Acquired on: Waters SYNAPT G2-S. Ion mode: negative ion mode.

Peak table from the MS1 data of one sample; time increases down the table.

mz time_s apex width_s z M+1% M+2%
195.050 42 6.1e4 24 - - -
300.036 46 5.3e3 12 - - -
161.045 46 5.2e3 12 - - -
101.024 46 2.6e3 20 - - -
191.019 51 1.3e6 24 1 5 1
111.008 51 7.0e5 24 1 4 -
129.019 51 6.0e4 17 1 6 -
261.024 51 1.5e4 20 - - -
254.979 51 1.3e4 17 - - -
124.991 51 1.3e4 17 - - -
130.998 51 7.9e3 24 - - -
128.035 51 6.0e3 17 - - -
268.994 51 5.4e3 9 - - -
174.012 51 4.9e3 20 - - -
175.024 51 4.5e3 17 - - -
167.020 54 2.0e5 13 - - -
216.908 54 3.9e4 20 - - -
147.029 54 1.1e4 17 - - -
181.036 54 5.9e3 12 - - -
381.024 54 5.6e3 15 - - -
194.926 54 4.9e3 17 - - -
218.903 54 3.0e3 17 - - -
243.060 54 2.7e3 17 - - -
192.980 59 4.3e4 12 - - -
310.965 59 2.5e4 20 1 8 -
430.912 59 6.3e3 20 - - -
341.894 59 2.2e3 15 - - -
405.022 63 6.8e4 17 1 12 -
427.003 63 1.7e4 17 - - -
332.947 63 1.3e4 17 - - -
435.951 63 1.0e4 12 1 17 -
442.976 63 5.7e3 12 - - -
420.993 63 4.7e3 24 - - -
448.985 63 3.8e3 12 - - -
348.920 63 3.0e3 25 - - -
452.893 63 2.5e3 25 - - -
363.876 63 2.3e3 17 - - -
562.923 63 2.1e3 17 - - -
194.959 63 2.0e3 20 - - -
464.959 63 2.0e3 12 - - -
387.012 66 8.5e3 20 - - -
128.035 66 5.9e3 15 - - -
343.023 66 3.4e3 20 - - -
248.967 66 2.1e3 20 - - -
222.990 71 5.7e4 17 1 7 -
189.039 71 2.6e4 13 - - -
204.980 71 1.5e4 17 1 9 6
302.048 71 9.9e3 17 - - -
240.049 71 9.3e3 17 - - -
383.114 71 9.1e3 17 - - -
342.040 71 8.1e3 17 - - -
180.066 71 5.2e3 13 - - -
359.093 71 4.0e3 17 - - -
289.053 71 3.0e3 28 1 12 -
440.006 71 2.7e3 25 - - -
260.021 74 1.6e5 12 1 9 -
282.002 74 3.7e4 12 1 8 -
221.065 74 1.6e4 17 - - -
214.016 74 1.1e4 17 - - -
263.021 74 9.5e3 12 1 13 -
117.019 74 7.2e3 17 - - -
379.967 74 5.8e3 23 - - -
167.034 74 4.8e3 23 - - -
190.964 74 4.6e3 23 - - -
418.103 74 4.0e3 12 - - -
340.063 74 1.9e3 20 - - -
192.980 79 3.4e4 16 1 5 -
147.029 79 8.8e3 16 - - -
264.053 79 6.2e3 16 - - -
197.067 79 5.8e3 16 - - -
225.061 79 4.7e3 12 - - -
202.071 79 3.5e3 13 - - -
103.040 79 3.5e3 28 - - -
258.990 79 2.3e3 16 - - -
286.034 79 1.9e3 13 - - -
188.985 83 2.0e4 20 1 9 -
232.027 83 6.7e3 20 - - -
315.068 83 5.0e3 17 - - -
258.042 83 4.1e3 17 - - -
133.050 83 2.8e3 17 - - -
216.032 83 1.9e3 25 - - -
188.002 87 3.4e4 20 - - -
324.069 87 3.2e4 15 1 16 -
270.107 87 7.7e3 12 - - -
310.099 87 6.2e3 12 - - -
161.045 87 5.3e3 15 - - -
253.081 87 5.2e3 15 - - -
288.118 87 3.9e3 12 - - -
444.017 87 2.5e3 15 - - -
280.026 87 1.9e3 20 - - -
182.045 91 2.8e4 16 1 8 -
180.052 91 1.8e4 12 - - -
138.056 91 1.7e4 16 - - -
144.066 91 8.7e3 16 - - -
142.051 91 8.5e3 16 - - -
108.046 91 2.3e3 16 - - -
319.064 94 2.9e4 15 1 6 -
147.066 94 6.0e3 36 - - -
173.092 94 4.0e3 17 - - -
341.045 94 3.8e3 15 - - -
